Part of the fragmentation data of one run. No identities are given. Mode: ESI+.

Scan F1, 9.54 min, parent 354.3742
[89.0601, 10]
[111.1141, 5]
[121.1048, 11]
[199.1429, 7]
[261.1962, 5]
[284.2912, 5]
[299.1068, 4]
[335.2788, 5]
[336.3588, 5]
[338.3369, 6]
[345.8499, 6]
[352.2184, 7]
[352.3520, 5]
[354.3754, 100]

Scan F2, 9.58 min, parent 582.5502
[109.1023, 5]
[121.1015, 6]
[123.1178, 3]
[125.0931, 3]
[129.0930, 6]
[135.1159, 4]
[137.1333, 4]
[139.1135, 7]
[143.1071, 3]
[149.1315, 6]
[157.1245, 5]
[163.1508, 3]
[167.1414, 5]
[192.1826, 3]
[209.1897, 4]
[241.2203, 3]
[247.2422, 24]
[265.2532, 37]
[266.2590, 5]
[280.2703, 4]
[283.2247, 5]
[283.2639, 100]
[284.2646, 16]
[299.2585, 4]
[300.2959, 3]
[318.3005, 4]
[529.5104, 9]
[530.5028, 3]
[547.5180, 6]
[548.5071, 3]
[563.5253, 2]
[564.5285, 6]
[565.4850, 3]
[565.5414, 4]
[566.5082, 4]
[582.5462, 10]

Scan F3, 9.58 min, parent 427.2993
[85.1006, 17]
[95.0834, 8]
[99.1145, 9]
[109.1019, 9]
[149.0974, 8]
[151.0797, 21]
[162.1341, 10]
[164.1126, 10]
[165.0624, 8]
[165.0926, 78]
[166.0981, 9]
[171.1190, 7]
[176.1212, 8]
[177.0924, 14]
[179.1018, 8]
[188.1217, 8]
[190.0989, 7]
[191.1071, 29]
[191.1485, 14]
[203.1074, 8]
[205.0810, 11]
[205.1242, 19]
[215.1253, 11]
[217.0589, 12]
[233.1591, 13]
[261.1829, 9]
[275.2053, 8]
[289.2559, 8]
[295.3178, 8]
[317.2405, 10]
[359.1500, 9]
[388.3608, 10]
[401.3413, 21]
[425.3776, 12]
[425.4865, 18]
[427.3052, 100]

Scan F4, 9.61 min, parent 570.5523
[95.0785, 13]
[99.0796, 10]
[114.0984, 14]
[138.0999, 10]
[147.0750, 9]
[201.1680, 9]
[218.0883, 11]
[227.1974, 20]
[242.2025, 12]
[251.2292, 9]
[256.2581, 15]
[259.2386, 11]
[266.2834, 29]
[280.3031, 18]
[282.2823, 18]
[284.2946, 54]
[285.3007, 23]
[298.3270, 9]
[302.3044, 10]
[312.3375, 10]
[399.6737, 10]
[510.4828, 26]
[512.4165, 10]
[529.3092, 10]
[534.5192, 22]
[550.5195, 13]
[552.5361, 51]
[553.5377, 62]
[554.3084, 12]
[554.5575, 12]
[556.3103, 11]
[567.4547, 10]
[567.5853, 9]
[568.4343, 19]
[568.5645, 15]
[570.5541, 100]

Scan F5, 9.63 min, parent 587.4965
[87.0407, 3]
[97.1030, 4]
[153.1223, 4]
[157.1195, 3]
[175.1339, 4]
[196.0099, 3]
[217.1593, 3]
[217.1928, 5]
[226.1623, 6]
[227.2022, 81]
[228.2003, 12]
[230.0296, 4]
[249.2289, 3]
[255.2322, 100]
[255.2736, 5]
[256.2324, 13]
[264.2699, 4]
[280.3006, 5]
[283.2687, 5]
[300.2712, 5]
[301.2234, 3]
[308.2617, 3]
[311.2879, 4]
[331.9518, 4]
[366.2867, 3]
[405.3102, 4]
[475.9229, 4]
[475.9938, 3]
[558.0073, 6]
[567.5032, 3]
[570.5172, 3]
[577.9242, 3]
[584.4530, 4]
[584.5114, 6]
[585.3961, 10]
[585.4880, 8]

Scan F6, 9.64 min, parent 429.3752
[87.0444, 3]
[95.0881, 6]
[123.1177, 3]
[125.1268, 3]
[135.0797, 3]
[149.0917, 4]
[163.0805, 3]
[163.1163, 7]
[165.0548, 4]
[165.0907, 100]
[166.0867, 5]
[173.0961, 3]
[174.1089, 3]
[175.0527, 3]
[177.0911, 8]
[177.1280, 8]
[180.1150, 4]
[186.1010, 3]
[189.1264, 6]
[191.1009, 3]
[204.1771, 3]
[205.1214, 10]
[207.1425, 3]
[209.1201, 3]
[212.1155, 3]
[215.1420, 4]
[217.1528, 3]
[233.1540, 5]
[261.1846, 6]
[340.2864, 3]
[357.2720, 3]
[360.2974, 3]
[401.3373, 4]
[427.3011, 39]
[427.3968, 8]
[429.3743, 100]

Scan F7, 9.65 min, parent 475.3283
[85.0185, 4]
[91.0354, 4]
[97.1042, 5]
[98.9846, 100]
[116.9966, 7]
[122.0183, 6]
[122.8499, 8]
[133.1037, 8]
[179.0819, 6]
[180.1076, 5]
[239.2356, 4]
[253.0473, 5]
[267.1715, 33]
[269.1347, 6]
[283.2520, 4]
[307.1101, 5]
[311.2955, 5]
[313.2769, 10]
[314.2834, 7]
[341.2464, 6]
[355.2909, 4]
[364.1971, 5]
[432.3537, 4]
[435.3614, 19]
[436.3656, 22]
[455.7372, 4]
[471.1886, 7]
[472.3262, 7]
[473.2664, 14]
[473.3101, 40]
[473.4028, 10]

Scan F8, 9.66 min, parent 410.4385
[83.0846, 13]
[93.0559, 9]
[105.0709, 10]
[113.1273, 6]
[133.1020, 15]
[135.1187, 8]
[137.1293, 4]
[138.1251, 10]
[140.1487, 7]
[142.0775, 8]
[143.0826, 7]
[148.0923, 7]
[149.0941, 6]
[176.1130, 5]
[191.1697, 5]
[199.1668, 4]
[231.2086, 8]
[242.2462, 6]
[243.1743, 5]
[253.2053, 9]
[268.1826, 5]
[271.2764, 5]
[275.2743, 6]
[298.3073, 9]
[327.2768, 4]
[331.1223, 9]
[357.2833, 9]
[369.3448, 5]
[370.0172, 6]
[408.2084, 6]
[408.3458, 10]
[410.4399, 100]

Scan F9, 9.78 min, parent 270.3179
[85.1011, 14]
[248.8567, 2]
[268.2735, 3]
[270.3169, 100]

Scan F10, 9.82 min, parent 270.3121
[153.1164, 100]

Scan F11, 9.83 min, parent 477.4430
[81.0636, 3]
[85.1009, 3]
[98.9315, 7]
[98.9837, 100]
[99.1155, 3]
[109.1006, 9]
[116.9950, 23]
[135.1175, 6]
[149.1349, 10]
[150.1416, 6]
[159.1172, 5]
[176.1539, 4]
[177.1117, 4]
[199.1402, 6]
[209.0725, 6]
[215.1809, 4]
[217.9585, 3]
[247.2445, 3]
[251.0490, 5]
[267.1701, 20]
[283.2450, 4]
[286.2070, 4]
[307.1172, 3]
[383.3743, 5]
[421.1893, 7]
[435.3534, 3]
[436.3585, 4]
[474.3347, 4]
[475.2834, 3]
[477.4489, 8]

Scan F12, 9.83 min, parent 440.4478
[87.0428, 15]
[98.9827, 13]
[183.2150, 6]
[223.2027, 7]
[383.3721, 5]
[399.2247, 7]
[423.2522, 5]
[424.1948, 9]
[438.4446, 8]
[438.5039, 100]
[440.4482, 19]

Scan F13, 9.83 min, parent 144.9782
[104.0429, 3]
[121.9654, 100]
[123.9549, 4]
[131.9621, 26]

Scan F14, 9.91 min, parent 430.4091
[97.1031, 5]
[98.9837, 8]
[121.1005, 10]
[133.1023, 4]
[135.0806, 6]
[139.1366, 4]
[147.1141, 10]
[148.1175, 3]
[149.1325, 7]
[151.0755, 5]
[153.0033, 6]
[161.1310, 4]
[163.1413, 5]
[165.0673, 5]
[173.1316, 5]
[175.1474, 7]
[191.0819, 6]
[217.1255, 3]
[234.1888, 5]
[257.2227, 5]
[276.2819, 3]
[289.2903, 9]
[307.2783, 3]
[397.3787, 4]
[427.2654, 3]
[427.4005, 5]
[428.3139, 3]
[430.4036, 100]

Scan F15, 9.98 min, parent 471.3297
[81.0690, 7]
[133.0932, 6]
[135.1169, 8]
[196.1247, 5]
[233.1342, 5]
[244.7812, 5]
[263.1214, 6]
[274.7898, 5]
[308.8053, 6]
[335.3168, 6]
[409.3369, 5]
[422.1922, 4]
[423.3251, 5]
[430.4059, 13]
[431.4164, 5]
[448.2032, 6]
[466.1414, 6]
[468.3491, 7]
[468.5349, 6]
[469.3160, 5]
[469.3589, 10]
[469.4297, 7]
[471.3302, 100]

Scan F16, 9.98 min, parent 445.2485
[135.0843, 25]
[139.0728, 18]
[140.0387, 20]
[171.1125, 22]
[177.1168, 12]
[217.1947, 15]
[277.0695, 15]
[308.3034, 11]
[333.2347, 10]
[341.1935, 32]
[359.0347, 15]
[385.3549, 30]
[399.2390, 30]
[429.0764, 21]
[430.0577, 11]
[442.3932, 13]
[443.0155, 21]
[443.3328, 100]

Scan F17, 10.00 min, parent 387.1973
[109.0969, 3]
[133.0939, 6]
[147.1179, 3]
[291.0714, 4]
[338.3439, 5]
[341.1967, 16]
[342.2094, 3]
[368.3860, 2]
[372.2247, 3]
[384.6625, 4]
[385.2546, 18]
[387.1981, 100]

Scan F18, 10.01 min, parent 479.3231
[80.9742, 8]
[98.9829, 64]
[112.1206, 5]
[122.0603, 6]
[257.2695, 7]
[267.1754, 12]
[311.1345, 10]
[338.6632, 10]
[372.2036, 8]
[435.3586, 16]
[436.3664, 8]
[477.2567, 6]
[477.4029, 11]
[479.3219, 100]

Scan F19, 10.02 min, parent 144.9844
[116.9709, 3]
[121.9658, 100]
[123.9663, 4]
[128.0704, 3]
[129.0262, 4]
[131.9601, 12]
[144.9833, 14]

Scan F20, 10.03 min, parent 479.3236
[87.0360, 6]
[98.9844, 92]
[116.9934, 14]
[127.0707, 5]
[133.9745, 4]
[267.1780, 12]
[283.2656, 7]
[285.1855, 9]
[348.0238, 10]
[359.2256, 5]
[361.3622, 5]
[420.2427, 5]
[427.4216, 8]
[465.3315, 5]
[477.3468, 7]
[477.4595, 8]
[479.3221, 100]

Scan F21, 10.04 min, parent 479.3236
[87.0432, 12]
[98.9838, 90]
[100.9889, 5]
[165.0923, 6]
[175.1483, 9]
[177.1062, 10]
[179.1816, 6]
[190.9055, 10]
[227.1793, 8]
[268.1816, 11]
[311.1312, 5]
[314.2912, 16]
[403.2701, 5]
[419.2284, 7]
[421.2613, 11]
[435.3639, 5]
[438.4662, 6]
[439.3221, 7]
[459.2716, 14]
[476.2480, 9]
[477.3076, 7]
[477.4057, 11]
[479.3191, 100]

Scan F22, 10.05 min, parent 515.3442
[98.9833, 64]
[116.9932, 57]
[161.0537, 69]
[176.9637, 67]
[217.1234, 62]
[243.2094, 43]
[256.2415, 60]
[336.7970, 60]
[349.8680, 43]
[350.1827, 57]
[361.1697, 52]
[370.9751, 38]
[416.3511, 50]
[457.2353, 40]
[457.3354, 71]
[469.3083, 83]
[471.1868, 52]
[512.2751, 100]
[512.3713, 48]
[512.4172, 40]
[512.4850, 45]
[513.3825, 95]

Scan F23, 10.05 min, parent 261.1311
[161.0895, 5]
[261.1322, 100]

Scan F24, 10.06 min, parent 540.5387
[90.9783, 6]
[110.8631, 10]
[123.1106, 7]
[131.0329, 7]
[145.0851, 8]
[175.1354, 8]
[204.1289, 8]
[256.2715, 10]
[257.2788, 10]
[265.2619, 10]
[266.2811, 22]
[267.2161, 9]
[270.2778, 6]
[281.1403, 7]
[282.2832, 47]
[283.2881, 18]
[284.2936, 32]
[285.2958, 14]
[298.3189, 12]
[302.3038, 10]
[350.1730, 8]
[359.1871, 7]
[504.5272, 7]
[517.8606, 8]
[522.4601, 10]
[522.5242, 100]
[523.5240, 15]
[524.5219, 7]
[537.2511, 7]
[537.5389, 59]
[538.2451, 12]
[538.2925, 13]
[538.3713, 8]
[538.4232, 11]
[538.5495, 17]
[540.5339, 80]

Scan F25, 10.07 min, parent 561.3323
[87.0419, 4]
[173.1568, 5]
[197.0390, 3]
[243.1282, 6]
[255.2108, 3]
[256.2411, 3]
[262.2519, 5]
[264.2716, 40]
[279.2292, 4]
[282.2748, 7]
[310.3148, 8]
[311.3087, 6]
[336.1810, 3]
[350.3412, 2]
[364.1897, 3]
[390.3219, 5]
[454.7249, 4]
[457.2722, 4]
[469.3078, 4]
[469.8136, 3]
[493.3468, 3]
[515.3235, 13]
[516.3276, 3]
[546.5260, 19]
[547.3220, 3]
[547.5300, 5]
[548.7088, 4]
[553.7032, 3]
[558.3660, 6]
[558.4379, 3]
[559.0170, 4]
[559.2040, 3]
[559.3789, 100]
[559.4496, 4]
[559.5138, 24]
[561.3255, 83]

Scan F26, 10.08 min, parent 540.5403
[81.0713, 6]
[95.0844, 6]
[125.1309, 6]
[175.0689, 6]
[191.1046, 5]
[202.1667, 6]
[217.0498, 7]
[228.2247, 6]
[256.2656, 11]
[265.2729, 6]
[266.2786, 6]
[271.2839, 5]
[272.2877, 7]
[281.2920, 5]
[282.2799, 38]
[283.2580, 13]
[283.2875, 5]
[284.2965, 28]
[285.2946, 5]
[286.3063, 6]
[299.3080, 9]
[302.3023, 12]
[310.1613, 6]
[313.0715, 6]
[327.1975, 7]
[504.5248, 9]
[522.4603, 7]
[522.5271, 31]
[523.5366, 10]
[537.2437, 8]
[537.5361, 32]
[538.2512, 5]
[538.4572, 8]
[538.5427, 20]
[538.8438, 7]
[540.5381, 100]

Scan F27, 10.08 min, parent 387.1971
[213.0046, 3]
[283.1534, 7]
[341.2038, 3]
[371.2819, 6]
[385.1668, 4]
[385.2587, 25]
[387.1985, 100]

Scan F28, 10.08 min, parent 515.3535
[84.0412, 8]
[98.9805, 16]
[116.0152, 7]
[175.1346, 7]
[181.9481, 6]
[187.1432, 5]
[227.2042, 6]
[231.0942, 6]
[327.1792, 5]
[405.1818, 4]
[411.2766, 4]
[457.3502, 4]
[469.3408, 4]
[478.4003, 6]
[513.2678, 7]
[513.3354, 12]
[513.3875, 12]
[513.4183, 11]
[515.3553, 100]

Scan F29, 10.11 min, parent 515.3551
[83.0815, 2]
[116.9932, 3]
[141.1613, 3]
[177.1127, 3]
[179.1491, 4]
[213.0758, 3]
[271.2088, 3]
[281.1049, 4]
[283.2669, 3]
[319.1510, 3]
[337.0943, 2]
[364.3126, 3]
[369.2191, 3]
[384.3952, 4]
[411.3232, 2]
[413.2211, 3]
[435.3622, 8]
[435.4222, 3]
[441.2654, 3]
[449.9763, 3]
[457.3077, 3]
[469.3227, 7]
[482.0277, 8]
[489.8135, 8]
[496.3307, 3]
[496.3945, 3]
[512.5085, 3]
[513.2843, 3]
[513.5070, 8]
[515.3575, 100]

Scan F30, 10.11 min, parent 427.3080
[163.1103, 8]
[165.0910, 9]
[168.1801, 4]
[171.1368, 4]
[198.1348, 4]
[227.1275, 4]
[239.2381, 4]
[257.2254, 5]
[297.2487, 3]
[345.2790, 4]
[352.3549, 3]
[361.0375, 3]
[380.3056, 4]
[382.3022, 4]
[383.3409, 4]
[389.2819, 5]
[424.4923, 5]
[425.1604, 9]
[425.2794, 5]
[425.3174, 3]
[427.3028, 100]

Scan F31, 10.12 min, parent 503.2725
[107.0701, 49]
[181.1955, 44]
[323.8360, 36]
[329.1884, 33]
[457.2785, 100]
[458.2837, 31]
[500.3297, 33]
[501.3331, 100]
[501.3708, 93]
[501.4366, 35]
[501.5245, 47]

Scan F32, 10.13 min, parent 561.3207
[87.0451, 4]
[90.9755, 4]
[119.0808, 3]
[162.1423, 5]
[171.1361, 4]
[223.1431, 5]
[240.1404, 5]
[242.2884, 3]
[264.2663, 7]
[281.0485, 5]
[282.2696, 3]
[299.1507, 3]
[309.3318, 5]
[310.2982, 3]
[311.2999, 3]
[321.2399, 4]
[327.3350, 4]
[411.2734, 4]
[457.2873, 3]
[469.3265, 3]
[470.3193, 3]
[479.4276, 4]
[497.0150, 3]
[510.4219, 4]
[515.3259, 11]
[516.3466, 5]
[519.4094, 4]
[546.5156, 6]
[547.4597, 3]
[559.3144, 5]
[559.3832, 94]
[559.4675, 4]
[559.5157, 12]
[561.3275, 100]

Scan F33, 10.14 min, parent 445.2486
[95.0875, 6]
[151.1568, 8]
[279.0831, 4]
[307.3018, 4]
[341.1894, 5]
[353.2399, 6]
[368.3514, 6]
[394.7936, 6]
[399.2325, 10]
[417.2444, 5]
[442.5088, 5]
[443.2657, 12]
[443.2984, 17]
[443.3360, 56]
[443.4125, 7]
[445.2430, 100]

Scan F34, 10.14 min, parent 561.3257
[95.0851, 4]
[192.8769, 4]
[215.1972, 5]
[225.1557, 3]
[240.2295, 3]
[262.2532, 5]
[282.2811, 21]
[299.2905, 3]
[310.3123, 8]
[336.2882, 3]
[431.0312, 4]
[457.3085, 3]
[485.8127, 5]
[490.1111, 4]
[515.3257, 7]
[516.3402, 4]
[519.3571, 3]
[521.3462, 4]
[523.0208, 4]
[523.9575, 5]
[524.7153, 2]
[539.3422, 3]
[546.5219, 11]
[547.5251, 4]
[557.5526, 5]
[558.3670, 4]
[558.4019, 3]
[558.4763, 3]
[559.3813, 91]
[559.5146, 7]
[561.3239, 100]

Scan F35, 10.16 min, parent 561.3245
[98.9810, 7]
[101.0709, 7]
[109.0861, 6]
[124.0888, 7]
[165.1626, 7]
[224.2034, 4]
[262.2491, 5]
[264.2690, 5]
[279.2772, 6]
[282.2826, 7]
[293.2079, 5]
[309.3311, 4]
[327.3097, 5]
[327.3358, 7]
[339.2927, 4]
[411.2748, 5]
[469.3152, 5]
[496.2343, 7]
[501.4922, 4]
[504.4627, 5]
[515.3143, 11]
[517.3493, 4]
[518.4180, 7]
[533.3519, 5]
[546.5095, 4]
[555.4647, 4]
[559.3815, 100]
[559.5179, 19]
[559.5537, 6]
[561.3242, 96]

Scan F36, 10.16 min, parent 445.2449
[185.1068, 4]
[237.1492, 4]
[263.8950, 5]
[280.2228, 6]
[285.1379, 5]
[295.1849, 3]
[361.0226, 4]
[399.2395, 13]
[443.3320, 42]
[445.2426, 100]

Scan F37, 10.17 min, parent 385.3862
[83.0862, 56]
[125.1294, 31]
[132.9857, 50]
[137.1333, 39]
[149.1306, 29]
[161.0621, 32]
[163.1508, 74]
[164.1522, 28]
[179.1736, 67]
[205.1944, 61]
[235.2419, 35]
[281.1546, 35]
[284.1583, 25]
[304.2003, 42]
[324.3181, 33]
[338.3355, 83]
[341.1933, 68]
[342.1843, 28]
[355.0999, 24]
[383.2115, 24]
[383.2785, 100]
[383.3364, 36]

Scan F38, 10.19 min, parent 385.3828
[81.0712, 31]
[95.0877, 52]
[106.0889, 34]
[203.1868, 23]
[259.1122, 31]
[290.2920, 39]
[303.3040, 23]
[313.2119, 41]
[338.2407, 41]
[338.3523, 55]
[341.1956, 54]
[342.1881, 24]
[345.0334, 30]
[383.2817, 100]

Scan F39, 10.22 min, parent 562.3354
[98.9831, 9]
[109.0982, 10]
[142.1563, 15]
[168.0763, 9]
[168.1773, 9]
[220.1308, 10]
[249.2526, 10]
[254.2800, 10]
[266.2892, 35]
[277.0720, 13]
[278.2771, 18]
[281.2744, 9]
[282.2561, 18]
[284.1712, 10]
[284.2611, 10]
[284.2935, 47]
[299.3073, 8]
[302.3074, 10]
[327.3351, 9]
[343.3019, 9]
[445.4044, 8]
[457.2788, 14]
[462.0437, 11]
[473.2642, 17]
[479.3126, 8]
[513.3405, 8]
[515.3224, 24]
[548.5341, 50]
[559.3018, 9]
[559.3845, 100]
[559.4600, 15]
[559.5143, 32]
[559.8673, 38]
[560.3820, 44]
[560.4991, 8]
[562.3306, 80]

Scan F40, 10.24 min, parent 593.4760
[176.9549, 3]
[199.1413, 4]
[220.9150, 3]
[227.1996, 4]
[282.2758, 3]
[310.3107, 14]
[311.3113, 3]
[328.3253, 4]
[427.2758, 3]
[511.2960, 4]
[553.5288, 3]
[574.5178, 4]
[574.5577, 6]
[576.5504, 3]
[577.5289, 3]
[590.3298, 3]
[591.3908, 9]
[593.4730, 100]

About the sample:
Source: Homo sapiens
Acquired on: maXis
Study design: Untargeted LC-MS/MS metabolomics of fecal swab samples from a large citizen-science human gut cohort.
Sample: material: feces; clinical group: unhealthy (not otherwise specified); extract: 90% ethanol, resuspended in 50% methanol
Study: AmericanGut3K dataset
